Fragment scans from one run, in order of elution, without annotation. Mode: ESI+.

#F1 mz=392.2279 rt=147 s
99.061 5
113.115 5
115.149 4
123.118 2
157.056 6
171.140 3
320.258 100
337.022 17
348.301 30
356.270 2
357.206 6
360.214 3
373.367 5
374.279 20
375.224 18
384.281 2

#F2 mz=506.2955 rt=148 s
99.071 8
111.011 12
113.133 9
115.101 13
123.112 17
157.163 23
169.107 12
171.013 8
262.199 8
376.166 22
431.315 10
439.338 19
443.334 7
446.343 10
447.393 10
453.155 8
455.242 14
470.337 9
471.298 36
487.426 28
488.391 58
489.286 100

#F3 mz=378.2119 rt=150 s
93.086 15
97.098 56
99.087 78
101.126 36
109.121 22
111.099 45
113.125 54
115.124 69
121.032 15
123.083 31
137.143 14
141.162 30
155.128 20
157.152 48
191.089 13
231.275 21
248.194 58
311.247 13
318.239 14
320.304 15
360.045 100
361.098 63

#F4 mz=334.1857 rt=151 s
97.046 49
109.149 19
113.147 27
115.106 34
123.158 21
125.134 12
130.973 9
149.123 22
154.957 19
157.184 23
167.075 26
169.078 30
171.201 44
204.188 16
256.935 13
263.177 9
267.017 8
274.234 25
278.153 8
299.139 21
316.247 69
317.193 100

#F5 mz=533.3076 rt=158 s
211.151 10
255.026 11
291.226 10
329.301 10
343.188 11
345.274 11
361.284 12
403.262 37
419.298 15
433.249 12
445.410 10
451.171 16
473.315 39
475.153 30
489.358 15
498.328 18
514.774 13
515.431 49
516.414 57
522.158 16
524.816 100
525.445 16

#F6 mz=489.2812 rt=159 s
245.135 9
287.184 7
317.227 14
333.230 6
359.342 22
369.233 10
375.235 11
389.355 10
401.296 10
407.193 31
415.330 8
427.283 10
429.241 45
431.135 29
445.111 17
453.272 9
454.364 9
457.542 7
471.234 66
472.296 43
480.818 100
481.445 7

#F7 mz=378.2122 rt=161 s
97.128 30
99.044 73
101.094 27
111.045 36
113.112 27
115.134 49
125.028 15
141.152 14
157.050 33
187.219 15
248.232 21
289.251 31
290.283 17
313.201 20
314.301 18
318.228 26
334.219 14
343.246 23
345.332 45
346.326 22
360.370 90
361.272 100

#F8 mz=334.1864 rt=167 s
99.050 35
101.057 11
113.116 14
115.035 25
125.120 9
129.128 9
131.030 10
155.176 12
157.087 16
167.143 19
169.050 19
171.188 16
176.161 12
187.181 10
234.032 9
253.148 9
259.223 9
274.190 21
299.021 31
302.164 34
316.265 81
317.149 100

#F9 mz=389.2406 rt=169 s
116.080 2
185.124 7
199.163 17
243.172 11
274.101 2
288.196 100
300.303 2
314.226 6
357.234 7
371.228 6
372.228 3

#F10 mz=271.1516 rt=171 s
113.153 15
123.109 13
125.160 12
137.089 10
139.128 9
155.044 11
169.213 6
171.043 100
183.217 17
189.042 15
191.240 5
197.100 51
209.183 5
211.102 20
213.191 7
215.258 5
225.206 34
229.192 8
235.188 24
243.201 8
253.205 99
254.186 13

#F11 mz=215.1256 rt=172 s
69.080 23
117.014 54
123.133 8
129.101 56
133.169 20
140.834 52
157.124 35
169.183 100
171.173 13
179.074 13
179.983 16
183.179 35

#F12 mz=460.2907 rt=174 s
100.099 100
123.147 4
155.074 2
256.170 2
269.238 2
287.210 3
325.258 3
329.241 3
330.303 16
343.282 4
361.322 4
383.130 3
385.283 3
400.244 4
403.352 5
404.310 3
409.333 3
425.337 10
441.417 4
442.492 12
443.290 29

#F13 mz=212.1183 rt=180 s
102.958 3
107.086 5
108.122 10
118.951 3
123.112 3
138.176 6
140.097 4
142.012 3
148.111 4
150.186 8
154.174 7
156.012 7
164.863 4
169.188 2
171.017 4
176.193 3
194.220 100
195.115 3

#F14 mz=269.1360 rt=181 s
123.060 21
137.071 8
139.136 4
153.151 7
165.162 6
169.129 17
170.140 5
171.108 5
181.081 12
182.040 6
191.098 7
195.152 4
197.106 8
205.226 5
209.148 25
211.224 8
223.123 15
225.240 4
227.058 5
233.278 28
251.124 100
252.146 10

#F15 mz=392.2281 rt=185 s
97.105 11
99.068 18
101.085 6
111.035 9
113.042 18
114.993 8
123.078 9
141.124 6
149.154 6
157.100 15
262.166 8
317.164 5
329.174 6
332.138 7
337.024 100
341.246 5
347.274 16
356.203 6
357.152 18
373.304 11
374.238 39
375.155 73

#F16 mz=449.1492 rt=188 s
97.064 3
99.044 2
260.993 17
337.024 57
393.087 100
449.144 19

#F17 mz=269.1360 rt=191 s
109.065 10
121.098 4
123.124 16
137.127 7
151.142 5
153.187 6
155.180 4
165.189 5
169.075 9
181.030 11
191.186 7
195.219 7
205.206 6
209.159 12
211.181 7
223.276 14
227.197 5
233.212 31
237.146 18
241.292 4
251.209 100
252.223 7

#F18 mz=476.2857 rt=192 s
111.085 6
113.146 7
123.043 10
157.132 6
307.243 7
346.361 12
347.312 12
357.302 6
363.316 6
365.325 8
389.276 8
403.275 8
415.375 7
417.395 19
419.325 13
431.377 12
433.484 6
441.338 13
442.347 10
458.481 11
459.318 100
460.316 43

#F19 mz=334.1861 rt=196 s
97.118 24
99.138 27
101.081 23
109.063 11
113.126 19
115.156 33
127.088 9
141.123 9
149.054 16
157.178 10
165.125 8
167.187 13
169.104 29
171.204 29
204.207 8
260.212 8
267.302 8
271.184 17
298.294 11
299.213 28
316.223 41
317.122 100

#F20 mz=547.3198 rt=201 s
311.283 13
333.202 9
343.121 13
357.192 15
417.246 40
427.221 15
433.122 9
447.275 10
449.127 23
453.125 9
459.262 15
470.427 9
471.425 10
485.483 9
487.259 27
489.224 26
501.503 12
503.458 14
512.306 29
528.622 18
529.397 100
530.362 58

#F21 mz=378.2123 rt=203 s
95.120 24
97.059 49
99.087 54
101.043 40
111.018 31
113.026 46
115.129 41
123.049 37
131.057 13
141.175 35
142.119 11
155.141 18
157.070 50
231.190 14
248.130 38
315.019 11
318.182 16
325.056 13
343.089 14
359.190 13
360.195 91
361.138 100

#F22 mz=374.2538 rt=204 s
86.078 50
113.037 23
128.080 3
146.088 100
169.129 4
187.060 13
188.123 3
227.169 4
228.167 2
297.194 3
302.305 4
311.253 2
316.252 2
339.268 7
355.307 3
356.317 6
357.204 36
374.257 28

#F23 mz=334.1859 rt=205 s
101.120 23
109.039 17
110.973 11
113.088 19
115.124 19
123.113 16
125.038 7
131.120 7
149.119 11
155.165 9
157.130 12
166.969 21
169.188 23
171.081 24
187.134 6
204.193 14
257.184 14
274.215 9
299.178 17
306.257 7
316.292 61
317.237 100

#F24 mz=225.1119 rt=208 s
81.102 59
95.101 2
99.112 17
109.149 8
137.105 8
143.108 4
147.177 5
149.193 5
153.079 65
161.184 8
165.167 24
167.091 15
181.202 2
189.124 14
193.038 3
197.247 8
206.190 4
207.156 100

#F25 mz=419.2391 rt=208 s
97.065 88
99.044 91
107.087 58
109.101 79
113.061 52
121.101 63
123.080 100
123.118 50
147.078 45
204.169 38
221.117 39
232.943 47
240.273 47
260.265 52
343.860 44
367.918 48
412.241 48

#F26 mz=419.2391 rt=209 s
99.072 5
277.219 5
289.262 5
299.190 5
319.221 5
331.152 5
342.249 8
345.231 8
355.388 6
359.261 20
361.281 5
363.193 4
373.328 6
374.236 5
375.294 7
377.295 8
383.355 10
384.273 6
391.282 5
400.418 8
401.310 100
402.286 43

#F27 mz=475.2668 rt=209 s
99.087 6
109.053 4
113.111 9
115.099 5
123.136 11
137.117 5
139.172 4
153.088 5
157.145 9
181.175 7
215.189 5
329.162 5
346.241 14
399.224 13
401.281 4
413.314 6
416.265 4
425.262 6
441.191 19
457.330 8
458.343 16
459.265 100

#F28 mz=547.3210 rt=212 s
211.185 8
255.240 7
311.226 16
359.220 8
401.407 8
411.292 8
417.334 49
427.140 8
443.305 8
449.034 19
459.183 21
471.232 7
473.226 14
485.469 9
487.415 26
489.378 17
501.429 11
503.296 7
512.416 24
515.416 7
529.215 100
530.392 53

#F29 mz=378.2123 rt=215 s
97.135 61
99.075 75
101.121 42
109.114 14
111.086 27
113.036 39
115.012 82
121.088 13
123.153 34
141.103 28
142.157 11
153.181 18
155.092 16
157.171 52
248.215 36
290.202 16
311.235 17
315.229 13
318.258 25
343.241 25
360.288 84
361.245 100

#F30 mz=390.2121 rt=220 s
113.042 34
169.168 2
185.075 12
260.233 3
313.185 3
327.191 2
355.242 7
371.319 3
372.261 13
373.180 100

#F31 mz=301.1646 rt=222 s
99.094 8
109.084 24
124.947 18
131.064 14
137.026 10
147.137 10
167.169 9
169.133 16
189.013 14
195.131 11
197.059 9
205.239 14
213.227 14
229.087 14
240.209 39
241.294 24
243.146 17
255.209 38
265.248 18
273.293 15
283.295 100
284.287 62

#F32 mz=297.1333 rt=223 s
137.178 3
153.144 2
169.131 4
177.164 2
179.154 3
181.154 2
183.113 3
193.191 2
195.189 2
197.091 2
209.043 8
219.192 2
233.255 7
237.229 7
239.174 3
251.177 16
255.152 5
261.135 10
269.153 5
279.199 100
280.153 2

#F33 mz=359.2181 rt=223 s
123.053 13
137.173 10
153.087 9
197.131 15
213.238 10
217.261 8
233.145 8
245.276 13
247.140 11
253.134 7
255.140 12
257.130 8
271.189 23
299.240 14
301.244 12
313.327 10
314.150 8
315.161 8
317.171 11
324.266 12
341.271 100
342.231 65

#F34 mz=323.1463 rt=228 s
123.084 13
137.110 3
151.030 4
154.997 4
165.201 3
167.158 5
175.168 4
179.120 5
205.234 4
209.149 7
226.955 5
234.860 4
245.066 6
251.154 23
263.171 20
265.112 15
277.321 10
281.228 5
287.148 6
305.287 88
305.994 4
323.150 100

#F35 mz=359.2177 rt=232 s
123.158 13
151.167 10
163.188 11
171.202 6
198.238 11
211.165 9
213.211 14
225.079 6
237.141 9
255.142 7
259.079 10
271.064 32
294.719 8
299.128 13
301.327 8
314.262 9
317.141 7
323.900 14
329.134 9
331.386 9
341.169 100
342.231 60

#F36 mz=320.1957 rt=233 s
97.057 10
99.110 9
101.035 5
113.073 9
114.137 3
115.040 9
123.053 4
127.144 4
141.183 3
157.100 10
159.099 8
181.217 3
195.058 3
227.093 3
257.136 4
274.325 4
284.352 3
285.161 14
292.259 3
301.132 5
302.244 32
303.221 100

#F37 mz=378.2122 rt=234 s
95.129 19
97.121 53
99.023 100
101.130 49
109.039 24
111.098 50
113.136 68
115.135 81
123.148 41
139.079 18
141.183 31
151.138 18
157.059 83
191.150 19
231.224 17
248.123 60
318.189 23
342.234 23
343.190 39
359.394 25
360.250 98
361.153 93

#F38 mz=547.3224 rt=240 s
176.984 11
269.129 11
295.086 10
311.347 10
341.166 14
361.195 9
363.247 8
371.286 9
375.230 8
417.288 45
427.235 12
449.180 19
459.353 18
487.333 24
489.362 24
501.429 22
503.373 13
511.365 15
512.391 28
515.214 37
529.265 100
530.384 64

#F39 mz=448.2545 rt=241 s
97.113 11
99.045 15
101.056 6
109.141 12
111.045 9
113.126 13
115.082 18
123.147 10
125.106 8
141.144 9
157.088 14
169.083 24
187.168 7
204.184 10
318.213 34
371.206 7
388.257 7
397.285 8
413.293 21
429.485 7
430.413 26
431.280 100

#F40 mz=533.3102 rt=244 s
123.121 12
255.183 11
343.262 10
345.163 13
360.344 13
375.339 12
403.365 42
417.315 14
435.128 23
445.281 27
457.334 11
459.314 11
473.344 46
475.201 28
477.393 15
497.306 21
498.330 38
514.763 17
515.419 100
516.413 53
521.790 26
524.820 71

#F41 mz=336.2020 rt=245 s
99.109 12
101.090 15
111.142 7
115.124 6
131.054 7
157.108 10
164.185 11
178.146 6
196.150 5
218.212 7
222.134 25
248.103 5
251.995 6
264.202 8
278.222 9
280.260 20
290.261 7
294.277 8
300.275 12
301.182 9
318.240 100
319.184 44

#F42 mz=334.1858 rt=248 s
97.106 43
99.104 23
101.117 42
109.110 26
111.144 14
113.039 25
115.041 41
123.153 26
125.137 16
127.080 12
141.035 18
149.100 21
154.980 17
157.099 35
167.174 16
169.174 32
171.157 36
204.063 14
274.164 15
299.204 15
316.237 86
317.198 100

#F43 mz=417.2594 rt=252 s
97.057 11
99.072 12
111.099 5
112.988 10
115.118 5
123.052 11
125.053 5
137.126 5
139.104 6
156.958 8
169.094 5
171.103 5
288.213 6
341.211 11
343.168 7
355.203 6
358.368 7
367.256 5
373.335 7
383.272 17
399.320 5
401.201 100

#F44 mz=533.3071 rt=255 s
169.077 12
328.236 11
329.226 11
333.272 9
343.294 12
403.285 33
419.267 12
435.140 12
445.374 17
457.420 8
469.448 9
473.347 45
475.332 23
477.297 25
487.518 13
489.454 12
498.459 21
514.383 17
515.414 100
516.417 50
521.910 9
524.866 46

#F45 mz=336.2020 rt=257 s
95.086 5
99.104 8
101.102 11
111.152 9
113.138 6
115.136 10
123.117 10
138.072 5
139.179 4
159.041 6
164.170 9
206.161 6
218.244 8
222.222 13
248.161 4
276.324 7
278.092 5
285.139 6
290.215 6
300.265 9
318.257 100
319.232 33

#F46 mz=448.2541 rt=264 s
97.041 6
99.109 6
101.047 4
109.113 6
111.062 3
113.020 7
115.106 7
123.062 8
125.058 4
141.098 5
157.051 6
169.136 13
204.200 4
318.210 17
371.237 3
381.265 3
391.151 41
392.109 100
413.122 13
429.398 5
430.332 15
431.207 31

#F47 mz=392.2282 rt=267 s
101.126 9
111.141 15
113.062 30
115.101 17
123.155 10
125.117 9
127.154 14
141.084 8
157.071 27
169.182 9
171.163 8
262.313 11
280.227 10
329.158 16
332.254 14
334.270 10
341.339 10
356.141 12
357.248 29
373.351 21
374.334 100
375.229 89

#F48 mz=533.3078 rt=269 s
123.140 13
255.184 10
343.253 12
345.332 10
347.009 11
403.331 38
435.185 15
445.282 18
456.327 12
457.321 11
459.339 12
473.206 44
475.207 25
477.394 16
487.358 12
489.277 9
497.416 16
498.261 25
515.380 100
516.297 47
521.812 11
524.817 59

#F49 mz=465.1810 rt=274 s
331.172 4
377.098 3
387.214 67
408.175 2
409.158 23
433.151 100
433.855 3
446.268 2
447.304 7

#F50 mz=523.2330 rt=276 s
123.114 11
293.213 13
295.181 10
309.263 14
335.278 16
337.231 10
351.370 12
393.264 22
403.339 11
421.436 11
423.341 10
425.092 20
435.232 24
449.294 12
462.775 10
463.423 31
465.168 68
477.359 14
479.380 9
487.422 11
504.497 32
505.410 100

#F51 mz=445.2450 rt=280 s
181.130 9
209.229 9
255.138 8
269.218 7
297.217 7
313.171 15
325.170 10
329.234 10
333.183 7
353.362 7
357.241 11
385.200 17
387.340 21
399.254 15
401.356 10
409.319 10
410.336 15
426.381 16
427.328 100
428.257 65
429.203 32
436.860 23

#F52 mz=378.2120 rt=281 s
95.107 19
97.027 40
99.068 67
101.088 49
113.108 73
122.149 10
125.120 11
137.122 18
139.129 10
142.166 20
153.190 15
155.163 14
157.075 46
169.219 12
197.164 24
231.175 11
248.182 44
311.326 11
332.266 9
359.366 25
360.321 100
361.241 77

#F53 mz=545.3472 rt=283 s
229.153 9
255.198 12
267.205 10
283.219 10
285.109 11
327.314 16
341.229 10
357.170 10
399.218 12
413.242 10
415.193 32
425.278 12
447.146 15
457.324 23
485.335 33
487.415 18
501.345 14
509.328 9
510.278 34
527.386 100
528.331 56
545.348 37

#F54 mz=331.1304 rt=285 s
83.119 8
101.052 4
113.120 2
175.006 59
181.124 5
203.132 4
227.035 10
231.034 40
271.181 3
273.227 3
275.052 100
285.224 4
289.087 2
295.297 3
303.350 2
313.095 27
314.247 7

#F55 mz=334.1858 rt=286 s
95.096 9
97.074 34
99.062 14
101.049 21
109.022 10
111.010 8
113.003 13
115.120 20
123.113 8
139.061 4
157.078 18
167.133 13
169.129 26
171.143 21
187.222 5
204.229 5
259.156 7
271.194 5
289.239 5
299.240 17
316.128 54
317.150 100

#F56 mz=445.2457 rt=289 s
123.141 8
253.253 6
255.195 10
279.103 6
289.126 6
313.310 11
329.337 7
333.384 8
347.071 6
357.345 12
368.311 11
385.345 23
387.305 8
399.369 10
401.318 13
409.402 13
410.299 13
426.345 13
427.305 100
428.276 73
429.207 41
436.909 40

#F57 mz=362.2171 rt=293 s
97.099 14
99.093 19
101.117 12
111.142 11
113.110 17
115.075 5
125.018 3
141.143 4
157.014 13
181.090 4
215.141 6
255.181 3
271.263 3
275.277 3
295.326 6
299.264 6
302.159 5
327.204 8
334.059 3
344.313 27
345.203 100
347.198 4

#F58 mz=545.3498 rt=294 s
123.074 10
267.145 11
272.931 9
281.186 12
371.300 13
403.268 10
415.271 33
441.238 11
447.125 17
457.197 13
468.339 19
469.247 9
471.395 13
485.257 34
487.265 34
499.351 15
509.391 13
510.357 39
526.513 19
527.330 100
528.283 63
545.344 41

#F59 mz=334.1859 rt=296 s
97.102 34
99.099 24
101.052 33
109.115 15
111.122 17
113.085 22
115.151 22
139.054 12
141.120 10
149.164 16
157.070 34
164.203 11
167.108 19
169.153 20
171.111 33
186.997 9
204.029 7
241.193 13
274.174 11
299.205 23
316.208 82
317.253 100

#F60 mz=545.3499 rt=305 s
229.122 9
267.189 16
283.126 20
285.203 9
315.257 12
355.401 11
357.292 20
359.344 9
415.314 45
429.200 9
441.302 10
447.221 11
469.552 10
485.384 27
487.535 17
494.775 13
501.251 17
509.523 10
510.412 48
526.481 17
527.453 100
528.340 70

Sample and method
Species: Homo sapiens
Instrument: LTQ Orbitrap Velos
Preparation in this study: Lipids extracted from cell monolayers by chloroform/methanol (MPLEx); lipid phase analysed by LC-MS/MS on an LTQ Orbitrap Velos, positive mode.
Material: hepatocarcinoma cell line cells
Time: 24 h
Extract: chloroform/methanol lipid phase (MPLEx)
Treatment: mock infection (no virus)
Method: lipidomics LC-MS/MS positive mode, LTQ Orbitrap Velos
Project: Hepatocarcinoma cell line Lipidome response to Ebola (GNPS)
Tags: omics, lipidomics, Ebola
